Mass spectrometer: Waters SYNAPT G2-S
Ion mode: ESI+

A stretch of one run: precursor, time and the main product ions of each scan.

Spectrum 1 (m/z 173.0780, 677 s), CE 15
mz,intensity
101.038,724
102.008,799
104.048,749
130.064,974
131.071,924
146.093,899
151.823,874
154.066,724
162.090,999
162.117,774

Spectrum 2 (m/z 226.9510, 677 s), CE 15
mz,intensity
118.064,299
133.914,838
149.086,333
151.868,999
158.983,436
161.113,551
163.830,299
169.064,356
172.063,264
185.107,356

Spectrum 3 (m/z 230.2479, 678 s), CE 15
mz,intensity
116.050,500
117.057,803
127.054,495
160.079,999
171.950,521
174.125,781
177.114,630
185.108,627
189.127,543
190.113,890

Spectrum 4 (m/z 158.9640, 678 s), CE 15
mz,intensity
115.056,839
120.082,460
133.075,300
145.070,999

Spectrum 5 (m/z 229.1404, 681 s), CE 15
mz,intensity
108.079,701
129.098,701
133.954,957
159.079,872
161.032,786
174.125,999
207.079,978
209.138,786
211.053,829
229.140,982

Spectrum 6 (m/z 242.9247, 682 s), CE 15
mz,intensity
107.965,862
124.086,862
157.085,995
158.096,862
181.133,842
185.105,783
203.130,999
226.075,842
227.091,783
229.941,940

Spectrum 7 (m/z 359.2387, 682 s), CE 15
mz,intensity
133.063,76
163.813,81
225.113,68
231.239,64
240.110,54
314.202,59
315.147,49
338.976,68
340.284,56
359.235,999

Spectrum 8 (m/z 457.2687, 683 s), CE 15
mz,intensity
107.969,478
112.896,999
123.044,695
222.907,802
309.768,543
311.290,521
323.075,673
413.990,630
438.144,695
443.225,500

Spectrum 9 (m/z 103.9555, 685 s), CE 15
mz,intensity
100.253,841
101.124,999

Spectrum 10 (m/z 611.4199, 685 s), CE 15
mz,intensity
122.925,92
147.066,80
221.087,86
281.048,80
343.222,66
355.071,72
416.034,82
435.063,72
500.259,74
611.424,999

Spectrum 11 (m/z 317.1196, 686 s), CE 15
mz,intensity
150.128,509
166.087,358
182.019,436
184.888,545
216.088,416
237.007,436
241.073,527
273.132,854
274.173,563
317.124,999

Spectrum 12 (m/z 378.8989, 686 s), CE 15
mz,intensity
116.953,999
117.055,490
145.990,418
161.106,509
162.994,436
187.215,726
228.030,527
293.135,454
342.247,418
371.227,745

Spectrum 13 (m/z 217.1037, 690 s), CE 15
mz,intensity
105.070,545
108.044,327
116.070,560
144.084,311
150.088,311
160.086,311
162.095,999
162.100,313
191.995,327
217.108,680

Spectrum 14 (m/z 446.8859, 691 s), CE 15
mz,intensity
106.950,333
135.120,999
174.936,421
176.945,386
184.981,456
207.189,403
254.039,579
256.060,526
299.041,474
445.321,386

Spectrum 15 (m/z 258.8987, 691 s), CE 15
mz,intensity
109.075,771
115.056,714
119.074,999
136.085,570
145.076,514
147.091,714
160.074,856
173.108,970
175.127,566
190.136,542

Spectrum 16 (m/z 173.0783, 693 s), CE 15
mz,intensity
103.910,999
116.936,879
130.068,639
130.915,959
134.063,699
138.037,719
145.062,599
153.134,579
158.097,739
160.088,539

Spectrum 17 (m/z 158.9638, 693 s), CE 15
mz,intensity
123.080,899
143.071,698
146.079,999

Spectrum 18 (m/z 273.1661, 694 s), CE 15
mz,intensity
117.043,382
136.076,477
145.087,589
152.108,366
190.098,366
200.913,414
231.121,430
235.104,414
268.176,446
273.168,999

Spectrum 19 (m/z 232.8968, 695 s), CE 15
mz,intensity
109.075,599
150.056,879
162.125,999
175.101,559
176.059,919
184.094,599
191.108,879
201.041,679
220.114,599

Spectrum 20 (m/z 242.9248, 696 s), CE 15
mz,intensity
103.098,557
122.934,555
129.070,557
135.957,785
148.956,685
152.189,699
175.011,999
188.132,714
205.771,542
212.934,528

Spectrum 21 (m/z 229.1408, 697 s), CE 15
mz,intensity
130.067,568
156.093,568
161.081,635
162.000,726
170.085,999
171.101,704
174.102,863
187.111,522
188.123,500
229.141,931

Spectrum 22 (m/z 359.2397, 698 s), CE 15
mz,intensity
158.963,72
175.085,65
207.250,143
229.120,37
235.098,37
268.295,49
289.098,37
319.997,55
348.029,72
359.238,999

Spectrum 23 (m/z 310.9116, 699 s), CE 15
mz,intensity
125.097,339
147.115,999
156.074,452
179.106,377
196.093,471
200.045,641
225.083,829
237.130,679
266.200,641
296.179,829

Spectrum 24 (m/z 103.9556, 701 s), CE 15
mz,intensity
100.095,819
102.143,994
102.256,999

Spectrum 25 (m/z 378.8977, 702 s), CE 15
mz,intensity
118.973,591
120.068,510
145.021,673
151.060,591
165.095,714
218.919,693
269.969,591
283.781,489
325.047,632
342.975,999

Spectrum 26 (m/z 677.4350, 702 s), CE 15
mz,intensity
203.069,491
351.708,491
366.061,455
366.982,473
368.955,418
447.060,600
457.833,637
470.783,854
623.970,455
677.432,999

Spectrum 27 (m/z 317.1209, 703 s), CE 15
mz,intensity
115.051,123
165.011,88
178.093,155
184.890,83
221.204,98
276.138,98
279.067,88
317.120,999

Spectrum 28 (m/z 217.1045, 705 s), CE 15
mz,intensity
109.075,615
157.075,615
160.088,692
162.067,614
174.130,538
176.119,666
177.011,692
185.083,999
192.074,717
203.111,589

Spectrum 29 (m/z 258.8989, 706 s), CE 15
mz,intensity
119.049,584
132.079,999
133.076,586
163.074,964
179.123,655
190.043,689
198.140,655
216.158,827
240.266,808
240.272,559

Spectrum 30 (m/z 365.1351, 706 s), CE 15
mz,intensity
132.993,575
201.165,252
223.103,394
250.286,227
276.096,590
278.189,575
301.149,848
342.882,575
342.931,772
361.287,999

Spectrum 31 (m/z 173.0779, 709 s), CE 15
mz,intensity
109.876,579
115.054,539
115.979,539
128.873,579
130.040,894
130.853,657
132.003,513
133.098,789
156.928,802
157.085,999

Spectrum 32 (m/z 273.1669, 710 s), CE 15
mz,intensity
103.055,362
114.840,237
133.101,311
143.072,450
163.127,275
167.060,287
186.129,400
188.108,350
228.108,375
273.167,999

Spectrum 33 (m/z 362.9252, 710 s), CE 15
mz,intensity
106.067,999
179.814,454
180.080,704
190.120,613
223.129,340
228.093,409
275.121,636
324.029,795
358.094,681

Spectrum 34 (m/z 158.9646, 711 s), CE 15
mz,intensity
121.075,999
132.080,272
135.090,242
143.072,454
145.072,454
146.073,500
147.081,257

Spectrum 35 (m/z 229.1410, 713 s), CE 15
mz,intensity
132.086,755
145.081,999
147.096,651
148.086,883
149.083,581
150.081,953
172.086,883
188.118,674
201.094,604
211.798,581

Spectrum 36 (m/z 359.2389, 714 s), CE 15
mz,intensity
170.995,30
174.116,37
216.837,34
234.735,40
256.159,61
268.299,61
279.000,36
313.198,49
316.074,42
359.242,999

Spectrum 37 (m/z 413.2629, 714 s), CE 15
mz,intensity
154.965,441
190.190,627
196.088,999
257.107,906
316.703,534
317.050,651
325.208,511
328.737,720
355.150,441
397.266,860

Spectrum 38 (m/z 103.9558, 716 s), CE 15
mz,intensity
100.213,999
101.556,945

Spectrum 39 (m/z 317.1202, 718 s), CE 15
mz,intensity
136.077,308
160.112,245
160.117,116
196.999,202
225.086,181
275.130,319
297.971,361
317.121,999

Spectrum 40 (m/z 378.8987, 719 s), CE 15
mz,intensity
109.101,581
114.066,552
158.965,488
177.990,534
182.071,349
245.002,999
247.093,418
253.146,325
341.012,441

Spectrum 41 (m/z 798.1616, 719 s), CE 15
mz,intensity
137.096,613
242.929,999
273.082,717
295.967,871
306.167,640
372.866,871
384.834,666
397.141,615
477.359,845
541.692,666

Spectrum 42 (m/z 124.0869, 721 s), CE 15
mz,intensity
101.985,212
105.865,325
106.083,282
107.061,466
107.967,235
111.052,223
115.925,235
124.086,342
124.090,999

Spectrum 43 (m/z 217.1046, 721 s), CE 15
mz,intensity
120.080,468
124.086,532
134.096,532
135.042,613
148.084,532
160.093,999
163.074,871
177.096,553
194.815,553
201.074,425

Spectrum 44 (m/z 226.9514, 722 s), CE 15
mz,intensity
106.068,580
124.086,469
134.098,664
161.064,586
185.110,505
187.121,457
187.125,999
196.110,527
210.103,466
211.122,703

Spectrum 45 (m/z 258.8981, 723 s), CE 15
mz,intensity
120.056,680
146.096,595
150.116,935
159.094,765
161.106,999
193.077,787
202.112,702
203.069,787
226.945,808
244.211,616

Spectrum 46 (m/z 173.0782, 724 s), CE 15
mz,intensity
106.063,851
129.030,515
134.068,572
135.105,759
139.915,518
144.082,943
146.831,999
157.074,537
157.090,647
160.189,703

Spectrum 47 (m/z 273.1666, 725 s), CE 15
mz,intensity
106.052,309
133.073,350
148.019,430
148.074,511
159.998,441
167.074,323
172.103,619
209.040,578
222.894,350
273.165,999

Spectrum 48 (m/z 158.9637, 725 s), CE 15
mz,intensity
115.056,490
133.075,450
138.023,339
143.061,622
143.074,659
147.075,490
147.080,490
157.104,999

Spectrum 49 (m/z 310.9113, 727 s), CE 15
mz,intensity
126.065,648
128.047,707
148.087,579
155.145,999
169.101,737
175.119,560
197.082,560
228.116,645
231.136,553
279.121,617

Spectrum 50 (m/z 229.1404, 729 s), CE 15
mz,intensity
128.041,719
132.080,999
135.093,613
156.068,666
170.099,480
171.055,440
191.095,440
195.984,639
205.121,386
212.916,399

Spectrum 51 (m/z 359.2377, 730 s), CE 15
mz,intensity
110.089,131
112.039,54
173.957,35
178.973,42
203.998,41
224.264,39
310.935,56
349.288,44
350.958,37
359.242,999

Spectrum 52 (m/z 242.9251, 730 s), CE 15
mz,intensity
115.054,541
120.034,432
132.083,999
135.066,636
152.081,581
172.112,454
174.102,472
176.129,836
180.048,836
188.138,436

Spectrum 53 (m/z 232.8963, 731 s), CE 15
mz,intensity
121.077,550
133.075,510
155.061,571
162.113,673
174.131,979
175.130,612
188.099,591
189.139,999
191.081,571
192.148,958

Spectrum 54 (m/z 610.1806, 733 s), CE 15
mz,intensity
147.066,244
221.083,658
267.000,455
267.997,213
281.049,382
326.966,258
355.069,999
356.067,147
357.066,166
400.988,147

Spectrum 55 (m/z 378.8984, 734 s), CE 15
mz,intensity
140.030,757
158.997,666
177.055,696
194.867,787
223.013,515
229.176,878
306.041,575
307.220,545
337.178,999
342.117,515

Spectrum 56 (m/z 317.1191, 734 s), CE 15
mz,intensity
200.863,333
205.078,309
247.828,226
287.134,190
300.147,321
311.082,178
317.121,999

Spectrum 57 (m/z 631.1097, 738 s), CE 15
mz,intensity
122.922,140
164.902,191
226.948,203
373.118,144
446.841,121
452.016,140
456.258,132
608.276,214
631.101,999
631.114,736

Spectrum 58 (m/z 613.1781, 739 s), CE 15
mz,intensity
148.066,261
208.033,179
221.084,207
266.996,389
267.996,348
281.051,405
283.052,213
345.814,184
355.069,366
357.067,999

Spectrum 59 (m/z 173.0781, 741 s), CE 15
mz,intensity
105.093,571
116.082,542
134.115,599
136.896,685
137.092,657
153.031,771
158.043,771
158.074,657
158.090,885
168.059,999

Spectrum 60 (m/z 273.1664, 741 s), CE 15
mz,intensity
117.898,246
130.963,266
159.087,295
173.073,162
214.104,189
215.157,209
216.126,181
218.034,580
230.144,390
273.168,999

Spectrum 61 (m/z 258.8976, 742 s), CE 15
mz,intensity
105.069,999
108.080,946
113.072,779
137.060,754
138.049,755
148.071,634
153.106,901
173.072,585
176.145,926
200.134,609

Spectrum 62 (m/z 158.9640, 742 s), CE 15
mz,intensity
121.072,385
123.077,661
123.082,352
143.072,999
146.096,641

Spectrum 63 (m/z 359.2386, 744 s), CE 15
mz,intensity
128.120,123
155.086,102
181.871,108
214.117,84
252.273,84
277.916,138
326.367,89
339.068,108
341.176,93
359.239,999

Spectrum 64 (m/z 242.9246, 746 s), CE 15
mz,intensity
117.089,999
124.085,896
134.100,843
172.109,948
172.117,599
173.071,999
184.980,937
219.174,624
226.080,687
229.184,874

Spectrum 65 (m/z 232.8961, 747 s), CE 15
mz,intensity
106.062,710
117.068,737
132.083,712
136.098,789
144.083,526
174.109,999
178.098,579
190.161,631
201.044,737
204.147,658

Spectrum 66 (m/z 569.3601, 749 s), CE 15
mz,intensity
241.004,15
265.894,18
311.060,15
330.155,24
432.747,15
515.753,15
540.355,15
563.805,18
566.030,17
569.361,999

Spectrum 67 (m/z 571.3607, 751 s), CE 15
mz,intensity
106.950,225
148.923,189
158.963,207
218.831,198
238.818,261
374.793,621
426.238,297
428.864,504
569.355,225
571.365,999

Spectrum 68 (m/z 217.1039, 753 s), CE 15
mz,intensity
104.970,656
107.076,656
116.139,624
131.058,718
134.131,999
136.857,656
148.110,781
172.984,687
173.845,593
217.101,687

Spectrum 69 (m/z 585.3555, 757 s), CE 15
mz,intensity
115.841,268
200.098,489
229.105,259
273.299,350
305.697,283
325.685,283
423.007,278
527.841,302
549.487,297
585.354,999

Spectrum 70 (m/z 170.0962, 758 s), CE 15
mz,intensity
128.082,253
131.072,229
145.091,334
152.061,831
156.075,252
156.884,249
158.098,397
167.074,470
168.079,470
170.095,999

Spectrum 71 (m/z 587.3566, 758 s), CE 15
mz,intensity
177.999,791
335.660,770
351.826,562
434.158,562
450.934,645
471.425,666
474.350,520
514.073,562
557.369,520
587.354,999

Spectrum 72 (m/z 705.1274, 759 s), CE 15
mz,intensity
196.987,237
219.035,230
222.866,142
313.275,157
360.868,130
412.028,142
423.351,134
591.983,153
705.118,307
705.135,999

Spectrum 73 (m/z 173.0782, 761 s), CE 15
mz,intensity
104.027,522
132.084,649
133.078,567
134.053,649
144.082,674
148.111,874
156.121,799
159.103,774
171.154,999
173.079,649

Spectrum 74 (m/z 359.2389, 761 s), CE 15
mz,intensity
108.080,56
125.069,40
189.120,58
193.053,53
218.052,49
232.797,35
258.055,33
306.198,43
309.129,50
359.239,999

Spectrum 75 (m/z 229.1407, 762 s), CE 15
mz,intensity
134.083,742
144.080,467
153.046,431
161.110,509
189.116,999
190.109,450
190.137,431
204.119,470
213.143,588
229.140,862

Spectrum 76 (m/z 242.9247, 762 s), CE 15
mz,intensity
124.084,663
124.090,999
189.139,468
198.105,562
201.123,515
201.141,351
202.133,632
203.092,562
227.160,351

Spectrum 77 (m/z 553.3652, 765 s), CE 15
mz,intensity
163.129,629
202.831,938
223.093,777
240.861,728
328.713,999
376.409,641
387.671,801
507.989,629
509.972,863
553.365,660

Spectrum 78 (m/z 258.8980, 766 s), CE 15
mz,intensity
161.096,630
167.067,999
174.110,543
179.132,847
181.080,630
202.078,803
206.067,478
211.270,608
214.094,630
246.023,543

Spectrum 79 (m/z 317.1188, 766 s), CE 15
mz,intensity
136.021,311
162.134,400
168.883,340
184.884,311
237.122,355
249.042,311
253.186,340
260.890,355
317.117,999
317.123,298

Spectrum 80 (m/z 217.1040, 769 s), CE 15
mz,intensity
106.079,619
120.082,810
121.078,595
121.087,572
134.059,595
142.065,548
144.082,999
176.093,643
176.102,810
180.059,786

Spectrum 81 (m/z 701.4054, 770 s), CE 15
mz,intensity
191.144,68
264.847,63
400.911,50
429.271,39
430.912,50
440.322,51
483.183,47
509.597,40
555.710,51
701.405,999

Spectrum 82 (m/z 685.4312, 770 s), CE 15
mz,intensity
221.084,45
251.877,48
265.019,57
341.020,52
342.021,45
355.062,49
357.067,52
536.105,63
646.327,51
685.429,999

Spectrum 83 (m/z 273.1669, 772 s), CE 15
mz,intensity
145.958,848
187.138,622
187.901,716
200.096,829
221.787,754
221.860,999
232.807,773
242.908,848
246.172,641
273.163,808

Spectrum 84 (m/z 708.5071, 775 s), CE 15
mz,intensity
439.202,814
440.205,367
495.263,999
495.272,341
551.328,470
552.329,386
607.382,658
663.434,389
663.449,567
708.499,342

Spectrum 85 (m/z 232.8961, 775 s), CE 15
mz,intensity
123.080,999
142.062,421
146.088,624
149.058,328
150.079,551
161.097,359
166.083,453
174.105,359
187.122,593
192.082,780

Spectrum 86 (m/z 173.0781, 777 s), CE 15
mz,intensity
101.110,690
116.051,673
130.054,591
130.065,551
130.969,652
142.885,693
143.069,526
144.077,530
161.106,571
168.200,999

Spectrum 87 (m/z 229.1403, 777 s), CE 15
mz,intensity
106.089,918
109.077,652
124.086,754
131.060,999
133.075,610
144.055,591
148.087,693
172.112,612
181.064,775
186.099,632

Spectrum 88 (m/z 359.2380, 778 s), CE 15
mz,intensity
164.116,92
223.283,80
233.214,66
247.006,99
277.710,73
284.999,97
287.137,85
315.324,177
327.029,175
359.238,999

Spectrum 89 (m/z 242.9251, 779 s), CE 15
mz,intensity
116.048,153
124.087,999
130.064,186
131.084,153
158.082,166
161.107,173
188.120,179
202.133,266
217.167,153
228.135,156

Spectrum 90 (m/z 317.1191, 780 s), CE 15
mz,intensity
152.046,505
210.096,476
223.915,592
247.233,563
255.902,621
258.843,563
270.025,650
275.343,462
317.117,744
317.123,999

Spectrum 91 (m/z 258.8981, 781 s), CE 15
mz,intensity
144.082,480
162.092,959
179.120,440
189.088,539
190.162,519
191.081,440
202.099,619
202.121,739
215.109,559
230.189,999

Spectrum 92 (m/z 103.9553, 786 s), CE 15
mz,intensity
100.299,999

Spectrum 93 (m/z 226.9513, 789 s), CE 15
mz,intensity
105.051,439
118.141,548
133.082,402
148.087,703
150.957,658
151.980,454
172.967,439
173.106,487
187.102,451
189.114,999

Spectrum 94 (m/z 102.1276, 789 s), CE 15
mz,intensity
102.128,999

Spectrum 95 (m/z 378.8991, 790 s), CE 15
mz,intensity
115.870,795
139.113,632
150.064,652
151.963,775
195.001,816
197.776,652
216.892,510
224.123,999
244.740,510
350.385,550

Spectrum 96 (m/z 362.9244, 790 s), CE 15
mz,intensity
138.094,749
141.069,583
158.960,479
187.135,791
205.087,603
239.812,728
243.101,999
266.127,458
270.243,500
324.873,479

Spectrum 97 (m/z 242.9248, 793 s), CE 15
mz,intensity
111.896,584
127.911,676
133.169,876
145.100,999
160.051,799
166.847,953
180.997,630
189.772,999
193.074,707
208.996,615

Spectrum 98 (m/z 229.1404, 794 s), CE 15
mz,intensity
132.077,158
142.077,133
148.087,999
156.173,133
168.825,128
172.085,380
173.095,207
189.111,459
213.113,831
229.143,168

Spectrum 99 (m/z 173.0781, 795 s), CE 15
mz,intensity
105.071,409
118.052,522
119.067,363
128.143,999
131.059,522
132.056,540
133.073,522
157.089,454
158.097,726
159.106,500

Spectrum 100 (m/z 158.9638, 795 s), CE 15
mz,intensity
106.065,540
111.971,537
132.079,702
140.048,783
142.054,729
143.072,540
146.072,459
147.067,837
156.086,999
157.086,621
